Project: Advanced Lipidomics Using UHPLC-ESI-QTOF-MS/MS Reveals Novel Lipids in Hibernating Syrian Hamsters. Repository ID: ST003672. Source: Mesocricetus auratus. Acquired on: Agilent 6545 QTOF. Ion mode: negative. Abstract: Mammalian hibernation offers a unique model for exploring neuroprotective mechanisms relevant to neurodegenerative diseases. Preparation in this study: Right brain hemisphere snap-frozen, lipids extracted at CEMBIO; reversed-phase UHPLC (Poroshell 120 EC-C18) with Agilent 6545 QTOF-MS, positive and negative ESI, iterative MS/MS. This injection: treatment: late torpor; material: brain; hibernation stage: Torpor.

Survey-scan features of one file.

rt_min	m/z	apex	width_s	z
0.69	317.089	2.4e3	3	-
0.69	331.103	2.2e3	4	-
0.69	230.068	2.1e3	4	-
0.69	426.151	2.1e3	2	-
0.69	313.092	2.1e3	5	-
0.69	412.100	2.1e3	2	-
0.69	232.083	2.0e3	2	-
0.69	313.068	1.9e3	2	-
0.69	485.164	1.8e3	3	-
0.69	440.132	1.7e3	3	-
0.69	426.117	1.7e3	3	-
0.69	451.160	1.7e3	3	-
0.69	256.084	1.7e3	3	-
0.69	427.123	1.6e3	2	-
0.69	371.132	1.6e3	8	-
0.69	415.123	1.5e3	2	-
0.69	429.139	1.5e3	2	-
0.69	468.159	1.4e3	2	-
0.69	542.128	1.2e3	2	-
0.70	114.019	6.9e3	3	-
0.70	205.071	6.4e3	3	-
0.70	112.040	5.7e3	3	-
0.70	227.092	4.6e3	4	-
0.70	202.072	4.4e3	4	-
0.70	158.973	4.1e3	3	-
0.70	156.030	4.0e3	3	-
0.70	401.051	3.8e3	2	-
0.70	188.983	3.6e3	3	-
0.70	254.033	3.1e3	2	-
0.70	216.051	2.4e3	4	-
0.70	343.102	2.3e3	5	-
0.70	242.067	2.3e3	2	-
0.70	359.134	2.0e3	3	-
0.70	361.113	1.6e3	4	-
0.70	365.122	1.6e3	4	-
0.70	226.003	1.5e3	2	-
0.70	454.181	1.5e3	6	-
0.70	397.149	1.4e3	5	-
0.70	369.120	1.3e3	3	-
0.71	115.076	7.9e3	2	-
0.71	314.018	7.6e3	3	-
0.71	168.973	7.5e3	2	-
0.71	159.066	7.0e3	3	-
0.71	124.966	6.3e3	2	-
0.71	241.012	6.0e3	2	-
0.71	328.080	3.8e3	2	-
0.71	271.082	3.2e3	4	-
0.71	216.088	3.1e3	3	-
0.71	268.013	3.0e3	3	-
0.71	200.056	2.9e3	4	-
0.71	210.008	2.8e3	3	-
0.71	231.123	2.8e3	3	-
0.71	244.046	2.5e3	4	-
0.71	283.081	2.3e3	5	-
0.71	260.078	2.3e3	4	-
0.71	170.047	2.2e3	3	-
0.71	314.063	2.2e3	2	-
0.71	471.186	2.0e3	4	-
0.71	384.139	1.9e3	2	-
0.71	373.112	1.9e3	4	-
0.71	244.084	1.8e3	6	-
0.71	387.127	1.7e3	4	-
0.71	156.067	1.6e3	4	-
0.71	447.185	1.5e3	2	-
0.71	487.180	1.5e3	4	-
0.72	126.019	7.8e3	2	-
0.72	110.984	7.3e3	2	-
0.72	106.980	7.3e3	2	-
0.72	229.071	7.2e3	3	-
0.72	245.042	7.0e3	2	-
0.72	287.113	6.9e3	3	-
0.72	199.037	5.9e3	2	-
0.72	201.077	5.8e3	3	-
0.72	259.020	5.0e3	2	-
0.72	215.056	4.7e3	2	-
0.72	329.123	4.7e3	3	-
0.72	155.039	4.7e3	2	-
0.72	247.082	4.5e3	3	-
0.72	413.181	4.5e3	2	-
0.72	259.083	4.5e3	3	-
0.72	217.108	4.3e3	3	-
0.72	261.098	4.3e3	3	-
0.72	213.076	4.2e3	4	-
0.72	191.019	4.1e3	3	-
0.72	113.060	4.1e3	3	-
0.72	191.056	4.1e3	3	-
0.72	287.077	4.0e3	4	-
0.72	175.097	3.9e3	3	-
0.72	185.044	3.8e3	4	-
0.72	315.108	3.8e3	4	-
0.72	229.108	3.7e3	3	-
0.72	301.093	3.6e3	4	-
0.72	245.066	3.6e3	3	-
0.72	127.076	3.6e3	4	-
0.72	143.035	3.6e3	3	-
0.72	345.118	3.6e3	4	-
0.72	116.036	3.5e3	3	-
0.72	189.040	3.4e3	3	-
0.72	327.107	3.4e3	4	-
0.72	147.030	3.4e3	2	-
0.72	196.027	3.3e3	2	-
0.72	111.081	3.3e3	3	-
0.72	289.092	3.3e3	4	-
0.72	157.050	3.2e3	3	-
0.72	455.191	3.1e3	4	-
0.72	233.067	3.1e3	3	-
0.72	100.041	3.0e3	5	-
0.72	230.104	3.0e3	2	-
0.72	172.062	2.9e3	4	-
0.72	453.174	2.9e3	4	-
0.72	231.051	2.9e3	3	-
0.72	317.123	2.9e3	3	-
0.72	331.139	2.8e3	3	-
0.72	484.123	2.7e3	2	-
0.72	226.035	2.6e3	4	-
0.72	257.067	2.6e3	3	-
0.72	244.120	2.5e3	2	-
0.72	357.118	2.5e3	6	-
0.72	385.150	2.4e3	3	-
0.72	469.168	2.4e3	5	-
0.72	213.040	2.4e3	3	-
0.72	142.051	2.4e3	4	-
0.72	246.989	2.3e3	2	-
0.72	160.062	2.3e3	2	-
0.72	343.139	2.2e3	4	-
0.72	157.013	2.2e3	3	-
0.72	429.175	2.2e3	4	-
0.72	227.056	2.1e3	3	-
0.72	256.057	2.1e3	3	-
0.72	319.102	2.1e3	4	-
0.72	369.155	2.0e3	5	-
0.72	431.191	2.0e3	3	-
0.72	383.134	2.0e3	4	-
0.72	261.065	2.0e3	4	-
0.72	411.165	1.9e3	4	-
0.72	219.051	1.8e3	3	-
0.72	269.067	1.8e3	3	-
0.72	413.142	1.7e3	5	-
0.72	184.064	1.7e3	3	-
0.72	339.107	1.6e3	5	-
0.72	247.046	1.6e3	4	-
0.72	315.077	1.6e3	2	-
0.72	158.046	1.6e3	3	-
0.72	246.062	1.5e3	3	-
0.72	214.073	1.5e3	3	-
0.72	295.082	1.5e3	4	-
0.72	435.166	1.5e3	8	-
0.72	375.129	1.5e3	7	-
0.72	198.078	1.5e3	2	-
0.72	190.018	1.4e3	4	-
0.72	229.035	1.4e3	3	-
0.72	311.077	1.3e3	3	-
0.73	257.103	7.3e3	3	-
0.73	145.014	6.8e3	3	-
0.73	241.108	6.8e3	5	-
0.73	243.087	6.8e3	3	-
0.73	141.092	6.6e3	2	-
0.73	144.030	6.5e3	2	-
0.73	259.119	6.5e3	2	-
0.73	275.113	5.7e3	3	-
0.73	203.056	5.7e3	2	-
0.73	127.040	5.6e3	3	-
0.73	175.024	5.5e3	2	-
0.73	233.103	5.5e3	4	-
0.73	219.086	5.5e3	2	-
0.73	159.030	5.3e3	3	-
0.73	182.045	5.2e3	2	-
0.73	138.056	5.0e3	2	-
0.73	313.128	5.0e3	3	-
0.73	397.186	4.9e3	2	-
0.73	255.087	4.8e3	2	-
0.73	439.196	4.8e3	3	-
0.73	215.093	4.6e3	4	-
0.73	421.186	4.6e3	3	-
0.73	195.051	4.6e3	2	-
0.73	291.107	4.5e3	2	-
0.73	141.055	4.2e3	4	-
0.73	311.113	4.2e3	2	-
0.73	139.076	4.1e3	3	-
0.73	437.181	4.1e3	3	-
0.73	153.055	4.0e3	9	-
0.73	171.066	4.0e3	4	-
0.73	269.103	3.9e3	3	-
0.73	245.102	3.8e3	3	-
0.73	271.118	3.8e3	6	-
0.73	109.065	3.8e3	5	-
0.73	415.196	3.7e3	3	-
0.73	405.190	3.7e3	9	-
0.73	315.144	3.7e3	2	-
0.73	109.029	3.4e3	9	-
0.73	199.061	3.3e3	3	-
0.73	199.097	3.2e3	14	-
0.73	419.169	3.1e3	3	-
0.73	423.201	3.1e3	3	-
0.73	108.045	3.1e3	2	-
0.73	299.113	3.1e3	3	-
0.73	100.077	3.1e3	3	-
0.73	155.071	2.9e3	9	-
0.73	183.066	2.9e3	10	-
0.73	111.008	2.8e3	3	-
0.73	347.134	2.8e3	7	-
0.73	297.097	2.8e3	4	-
0.73	197.082	2.7e3	10	-
0.73	241.073	2.6e3	4	-
0.73	301.129	2.6e3	9	-
0.73	225.077	2.5e3	3	-
0.73	139.005	2.5e3	3	-
0.73	283.117	2.3e3	10	-
0.73	186.078	2.3e3	5	-
0.73	367.139	2.3e3	10	-
0.73	289.128	2.3e3	3	-
0.73	441.213	2.2e3	2	-
0.73	305.124	2.2e3	2	-
0.73	247.118	2.2e3	3	-
0.73	205.108	2.0e3	5	-
0.73	277.128	1.9e3	3	-
0.73	197.045	1.9e3	6	-
0.73	327.145	1.8e3	4	-
0.73	126.057	1.6e3	4	-
0.73	457.206	1.5e3	3	-
0.73	223.061	1.5e3	6	-
0.73	183.029	1.5e3	4	-
0.73	353.123	1.4e3	9	-
0.73	160.896	5.3e3	1	-
0.73	168.027	4.0e3	4	-
0.73	232.046	3.9e3	4	-
0.73	158.082	3.0e3	3	-
0.73	214.048	2.8e3	4	-
0.73	307.141	1.6e3	2	-
0.74	146.983	7.0e3	1	-
0.74	201.039	5.8e3	3	-
0.74	137.025	4.9e3	6	-
0.74	154.012	1.8e3	8	-
0.74	262.093	1.2e3	3	-
0.75	101.024	6.8e3	6	-
0.75	181.071	5.8e3	3	-
0.75	380.075	5.8e3	2	-
0.75	171.028	5.3e3	3	-
0.75	103.040	4.1e3	4	-
0.75	242.075	2.4e3	2	-
0.75	252.144	2.1e3	2	-
0.75	244.985	2.1e3	2	-
0.75	183.005	2.0e3	3	-
0.75	101.002	1.9e3	3	-
0.75	222.097	1.9e3	3	-
0.75	108.902	1.4e3	2	-
0.75	180.989	1.3e3	4	-
0.75	326.105	1.2e3	2	-
0.76	212.065	7.6e3	2	-
0.76	222.134	6.5e3	3	-
0.76	227.065	4.6e3	3	-
0.76	131.071	4.6e3	3	-
0.76	282.155	3.9e3	2	-
0.76	1085.893	3.4e3	3	-
0.76	223.019	3.1e3	2	-
0.76	243.062	3.1e3	4	-
0.76	143.071	3.0e3	15	-
0.76	320.996	2.6e3	2	-
0.76	184.060	2.5e3	2	-
0.76	228.039	2.4e3	2	-
0.76	151.061	2.3e3	3	-
0.76	305.023	2.2e3	2	-
0.76	298.113	1.9e3	4	-
0.76	158.989	1.8e3	2	-
0.76	333.094	1.5e3	3	-
0.76	403.000	1.4e3	2	-
0.76	173.085	1.3e3	4	-
0.76	317.100	1.3e3	2	-
0.76	314.089	1.3e3	2	-
0.77	170.044	3.2e3	3	-
0.77	325.127	2.8e3	7	-
0.77	169.050	2.7e3	5	-
0.77	287.090	2.6e3	3	-
0.77	336.971	2.1e3	2	-
0.77	263.095	1.9e3	3	-
0.77	243.040	1.8e3	3	-
0.77	456.201	1.7e3	2	-
0.77	155.034	1.7e3	7	-
0.77	238.993	1.7e3	2	-
0.77	230.986	1.6e3	3	-
0.77	355.138	1.5e3	10	-
0.77	234.019	1.3e3	2	-
0.77	196.060	1.2e3	2	-
0.77	251.991	1.1e3	2	-
0.78	143.107	7.0e3	4	-
0.78	239.090	4.1e3	6	-
0.78	123.045	3.5e3	8	-
0.78	125.061	3.4e3	6	-
0.78	125.024	3.3e3	12	-
0.78	164.039	3.3e3	5	-
0.78	363.131	2.3e3	3	-
0.78	349.149	2.0e3	3	-
0.78	186.114	1.6e3	4	-
0.78	169.986	1.5e3	6	-
0.78	250.075	1.4e3	4	-
0.78	132.067	1.2e3	2	-
0.78	295.118	4.0e3	9	1
0.78	139.040	3.7e3	11	-
0.78	293.102	2.3e3	6	-
0.78	369.173	2.0e3	4	-
0.78	349.128	2.0e3	5	-
0.78	219.066	1.8e3	4	-
0.78	291.120	1.5e3	4	-
0.78	443.192	1.3e3	4	-
0.78	167.036	1.3e3	5	-
0.79	157.087	5.6e3	5	-
0.79	141.055	4.0e3	4	-
0.79	107.050	2.7e3	11	-
0.79	205.052	2.7e3	4	-
0.79	209.081	2.4e3	10	-
0.79	280.982	1.4e3	4	-
0.79	279.087	1.2e3	8	-
0.79	177.055	1.2e3	6	-
0.79	404.185	1.2e3	2	-
0.80	165.055	6.1e3	4	-
0.80	201.113	5.5e3	6	-
0.80	115.020	5.1e3	3	-
0.80	213.113	4.7e3	6	-
0.80	167.071	4.5e3	5	-
0.80	149.061	3.8e3	5	-
0.80	144.045	3.4e3	5	-
0.80	245.139	3.2e3	10	-
0.80	403.175	3.0e3	7	-
0.80	253.107	2.8e3	4	-
0.80	217.107	2.3e3	3	-
0.80	165.091	1.9e3	8	-
0.80	161.060	1.8e3	4	-
0.80	263.092	1.7e3	4	-
0.80	212.091	1.7e3	5	-
0.80	351.145	1.6e3	8	-
0.80	214.111	1.5e3	6	-
0.80	228.064	1.5e3	3	-
0.80	293.078	1.4e3	3	-
0.80	262.050	1.4e3	2	-
0.80	337.127	1.4e3	7	-
0.80	427.197	1.3e3	6	-
0.80	441.174	1.1e3	3	-
0.81	214.145	5.4e3	6	-
0.81	137.060	5.1e3	6	-
0.81	201.077	4.7e3	3	-
0.81	277.108	4.1e3	4	-
0.81	113.097	3.9e3	4	-
0.81	121.066	3.5e3	4	-
0.81	221.081	3.5e3	5	-
0.81	181.086	3.3e3	7	-
0.81	123.081	3.2e3	5	-
0.81	399.201	3.2e3	5	-
0.81	193.087	3.2e3	6	-
0.81	205.086	3.0e3	5	-
0.81	267.123	2.9e3	7	-
0.81	211.097	2.8e3	6	-
0.81	251.092	2.8e3	9	-
0.81	237.077	2.4e3	5	-
0.81	147.045	2.3e3	5	-
0.81	333.166	2.2e3	4	-
0.81	276.067	2.1e3	3	-
0.81	175.075	2.0e3	4	-
0.81	339.144	2.0e3	5	-
0.81	321.133	1.8e3	6	-
0.81	215.106	1.7e3	4	-
0.81	254.140	1.6e3	3	-
0.81	353.160	1.5e3	8	-
0.81	313.086	1.5e3	2	-
0.81	344.135	1.4e3	3	-
0.81	429.211	1.4e3	7	-
0.81	269.033	1.4e3	2	-
0.81	184.104	1.3e3	3	-
0.81	483.220	1.3e3	7	-
0.81	469.207	1.3e3	3	-
0.81	170.120	1.2e3	3	-
0.81	233.082	1.1e3	4	-
0.82	115.076	7.7e3	5	-
0.82	235.097	6.6e3	4	1
0.82	179.069	4.6e3	2	-
0.82	233.118	3.7e3	4	-
0.82	279.123	3.5e3	9	-
0.82	251.128	3.0e3	10	-
0.82	253.082	3.0e3	3	-
0.82	191.071	2.6e3	5	-
0.82	387.180	2.4e3	4	-
0.82	163.075	2.4e3	9	-
0.82	265.106	2.3e3	5	-
0.82	231.102	2.2e3	5	-
0.82	401.217	2.1e3	8	-
0.82	257.141	1.8e3	4	-
0.82	247.096	1.7e3	5	-
0.82	217.122	1.6e3	10	-
0.82	335.148	1.6e3	10	-
0.82	435.199	1.5e3	6	-
0.82	307.119	1.5e3	5	-
0.82	357.156	1.5e3	6	-
0.82	465.210	1.5e3	8	-
0.82	305.138	1.5e3	5	-
0.82	463.207	1.3e3	4	-
0.82	205.122	1.3e3	10	-
0.82	495.224	1.2e3	3	-
0.82	399.161	1.2e3	7	-
0.82	373.152	1.2e3	5	-
0.82	445.203	1.2e3	6	-
0.82	447.207	1.1e3	3	-
